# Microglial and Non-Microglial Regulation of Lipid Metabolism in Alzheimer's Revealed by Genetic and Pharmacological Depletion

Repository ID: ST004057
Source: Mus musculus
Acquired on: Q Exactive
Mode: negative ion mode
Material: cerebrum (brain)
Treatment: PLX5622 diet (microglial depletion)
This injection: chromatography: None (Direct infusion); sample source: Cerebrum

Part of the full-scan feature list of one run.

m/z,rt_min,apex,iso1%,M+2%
909.548,3.39,5.3e4,-,-
748.520,3.39,5.2e4,-,-
762.506,3.39,5.0e4,-,-
879.499,3.39,4.0e4,-,-
780.519,3.39,4.0e4,-,-
760.486,3.39,3.9e4,99,-
747.978,3.39,3.6e4,-,-
726.543,3.39,3.0e4,-,-
858.925,3.39,2.6e4,-,-
575.945,3.39,2.6e4,-,-
941.803,3.39,2.6e4,-,-
815.563,3.39,1.7e4,-,-
690.943,3.39,1.6e4,-,-
676.948,3.39,1.6e4,-,-
614.988,3.40,1.9e4,-,-
614.968,3.40,1.9e4,-,-
614.999,3.40,1.8e4,-,-
615.009,3.40,1.7e4,-,-
615.020,3.40,1.5e4,-,-
615.031,3.40,1.5e4,-,-
992.922,3.45,5.6e4,17,-
792.934,3.45,4.9e4,-,-
875.927,3.45,4.0e4,22,-
892.928,3.45,3.7e4,-,-
718.465,3.45,3.6e4,51,-
973.782,3.45,3.6e4,58,33
732.480,3.45,3.5e4,36,53
908.923,3.45,3.2e4,-,-
975.919,3.45,2.5e4,-,-
972.832,3.45,2.3e4,-,-
991.915,3.45,2.2e4,-,-
632.328,3.45,2.1e4,-,-
936.935,3.45,2.1e4,-,-
581.513,3.45,2.1e4,-,-
743.440,3.45,1.9e4,-,-
891.924,3.45,1.9e4,-,-
709.369,3.45,1.9e4,41,-
741.941,3.45,1.8e4,-,-
641.947,3.45,1.7e4,-,-
970.937,3.45,1.6e4,-,-
793.436,3.45,1.6e4,-,-
741.383,3.45,1.6e4,-,-
841.500,3.45,1.6e4,-,-
802.558,3.45,1.6e4,-,-
841.929,3.45,1.6e4,-,-
852.841,3.47,1.1e5,15,-
744.480,3.47,1.0e5,41,-
766.537,3.47,9.8e4,46,16
726.370,3.47,9.4e4,35,-
820.852,3.47,9.1e4,16,-
848.542,3.47,8.5e4,61,-
592.947,3.47,8.5e4,-,-
642.944,3.47,8.4e4,-,-
878.496,3.47,8.0e4,54,17
761.492,3.47,7.8e4,87,-
816.575,3.47,7.6e4,50,-
749.493,3.47,7.5e4,105,-
658.381,3.47,7.5e4,42,-
878.601,3.47,7.5e4,51,-
559.952,3.47,7.4e4,-,-
692.941,3.47,7.0e4,-,-
906.632,3.47,6.9e4,48,-
865.500,3.47,6.9e4,47,-
881.516,3.47,6.8e4,-,-
904.616,3.47,6.6e4,58,-
609.948,3.47,6.5e4,-,-
723.495,3.47,6.4e4,33,73
863.563,3.47,6.3e4,40,-
724.484,3.47,6.2e4,95,-
746.511,3.47,5.8e4,-,-
909.548,3.47,5.8e4,49,23
774.543,3.47,5.7e4,75,21
742.938,3.47,5.6e4,-,-
824.543,3.47,5.5e4,53,-
735.477,3.47,5.5e4,91,-
573.328,3.47,5.5e4,27,-
806.496,3.47,5.2e4,57,-
659.945,3.47,5.0e4,-,-
748.986,3.47,5.0e4,-,-
720.858,3.47,5.0e4,-,-
675.940,3.47,4.9e4,41,-
727.508,3.47,4.8e4,61,-
808.512,3.47,4.7e4,63,-
926.931,3.47,4.5e4,-,-
814.559,3.47,4.4e4,42,-
747.478,3.47,4.3e4,101,-
756.381,3.47,4.3e4,44,-
918.833,3.47,4.3e4,18,-
825.931,3.47,4.3e4,40,-
625.942,3.47,4.2e4,57,-
775.933,3.47,4.0e4,29,-
725.937,3.47,4.0e4,38,-
773.531,3.47,3.9e4,-,-
772.485,3.47,3.9e4,101,-
948.839,3.47,3.8e4,-,-
760.485,3.47,3.8e4,100,-
938.831,3.47,3.8e4,-,-
806.546,3.47,3.8e4,49,62
862.606,3.47,3.7e4,49,-
592.456,3.47,3.6e4,33,-
